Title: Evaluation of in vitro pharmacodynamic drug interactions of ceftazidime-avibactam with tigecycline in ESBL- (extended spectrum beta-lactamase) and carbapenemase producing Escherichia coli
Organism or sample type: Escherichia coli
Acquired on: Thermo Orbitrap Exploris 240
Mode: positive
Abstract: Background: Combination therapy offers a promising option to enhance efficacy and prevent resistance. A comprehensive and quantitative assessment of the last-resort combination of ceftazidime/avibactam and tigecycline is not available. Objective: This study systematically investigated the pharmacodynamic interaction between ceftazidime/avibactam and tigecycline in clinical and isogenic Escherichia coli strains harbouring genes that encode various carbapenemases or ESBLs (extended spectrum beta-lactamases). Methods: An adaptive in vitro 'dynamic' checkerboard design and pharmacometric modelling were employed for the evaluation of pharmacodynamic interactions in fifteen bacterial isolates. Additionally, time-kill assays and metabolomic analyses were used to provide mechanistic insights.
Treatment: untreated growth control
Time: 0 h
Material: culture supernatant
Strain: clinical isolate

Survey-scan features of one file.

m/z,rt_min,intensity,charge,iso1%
112.0868,3.73,3.6e6,-,-
342.2496,3.73,1.3e6,-,-
86.0947,3.73,1.2e6,-,-
231.1864,3.73,1.1e6,-,-
639.4186,3.73,1.0e6,1,48
200.1280,3.75,1.3e6,-,-
723.3912,3.75,1.2e6,-,-
236.1158,3.75,1.1e6,-,-
233.1702,3.75,6.6e5,-,-
665.3382,3.75,5.9e5,1,40
461.2425,3.76,3.4e6,-,-
257.1858,3.76,8.2e5,-,-
279.1335,3.78,8.5e5,-,-
556.3332,3.78,5.9e5,-,-
239.1389,3.79,6.2e5,-,-
264.1456,3.82,9.0e5,-,-
196.0967,3.82,6.7e5,-,-
385.2443,3.84,3.7e6,1,24
90.0548,3.84,2.9e6,-,-
627.4068,3.84,2.0e6,1,30
462.2458,3.84,8.2e5,-,-
259.1286,3.84,6.9e5,-,-
548.3186,3.84,6.5e5,-,-
221.0920,3.85,5.7e6,1,11
120.0654,3.85,3.5e6,-,-
493.2289,3.85,1.9e6,-,-
271.1763,3.87,1.2e6,-,-
130.0497,3.89,1.6e6,-,-
639.4053,3.89,7.3e5,-,-
380.2177,3.92,6.4e5,-,-
160.1331,3.93,3.3e6,1,10
542.3543,3.93,1.9e6,-,-
779.5124,3.93,6.0e5,1,58
131.1178,3.96,3.0e6,-,-
221.1033,3.96,8.8e5,-,-
532.3101,3.98,1.3e6,1,31
120.0807,3.99,2.6e6,-,-
442.2657,3.99,1.6e6,1,27
543.3577,3.99,6.0e5,-,-
426.2022,4.01,1.9e6,1,29
335.1712,4.01,6.5e5,-,-
576.3414,4.02,1.2e6,1,38
348.1950,4.04,1.4e6,1,20
265.1454,4.04,6.3e5,-,-
327.2104,4.06,3.5e6,-,-
548.2839,4.06,9.4e5,-,-
454.2657,4.06,8.2e5,-,-
229.1734,4.06,7.2e5,-,-
435.1760,4.07,9.5e5,-,-
254.1497,4.07,7.0e5,-,-
127.1229,4.09,5.8e5,-,-
295.1761,4.10,3.1e6,-,-
738.4748,4.10,3.0e6,1,47
355.1498,4.10,2.8e6,-,-
213.1234,4.10,1.4e6,-,-
570.3490,4.10,7.1e5,-,-
431.2291,4.10,6.5e5,-,-
339.1660,4.12,4.1e6,1,20
751.5063,4.12,1.2e6,1,53
596.3281,4.12,7.6e5,-,-
229.2463,4.12,7.4e5,-,-
392.1925,4.12,6.7e5,-,-
120.0806,4.17,3.4e6,-,-
229.1404,4.17,1.7e6,-,-
244.1926,4.17,7.0e5,-,-
412.2107,4.17,5.7e5,-,-
311.1597,4.18,1.3e6,-,-
635.4115,4.20,4.2e6,1,42
74.0711,4.20,3.5e6,-,-
86.0949,4.20,8.2e5,-,-
356.1529,4.20,6.6e5,-,-
305.3029,4.20,6.0e5,-,-
242.1941,4.20,6.0e5,-,-
229.1415,4.21,3.7e6,-,-
361.1949,4.21,2.5e6,-,-
251.1365,4.21,2.1e6,-,-
530.3542,4.21,2.1e6,-,-
265.1382,4.21,1.9e6,-,-
229.1701,4.21,1.7e6,-,-
583.2965,4.21,1.7e6,1,44
583.3918,4.21,1.5e6,-,-
416.2153,4.21,1.2e6,-,-
656.3650,4.21,1.1e6,-,-
624.3858,4.21,8.1e5,-,-
134.1060,4.21,5.8e5,-,-
663.3222,4.23,1.1e6,-,-
467.2971,4.23,8.1e5,-,-
344.2539,4.24,7.3e5,-,-
74.0711,4.26,6.0e6,-,-
183.1490,4.26,2.3e6,-,-
267.1103,4.26,9.5e5,-,-
184.1523,4.26,5.7e5,-,-
457.3016,4.27,3.7e6,1,29
587.3865,4.27,1.6e6,-,-
578.3210,4.27,1.1e6,-,-
539.3180,4.29,7.5e6,-,-
229.1452,4.29,6.4e6,-,-
432.1891,4.29,1.1e6,-,-
543.3606,4.29,1.1e6,-,-
76.0391,4.29,9.4e5,-,-
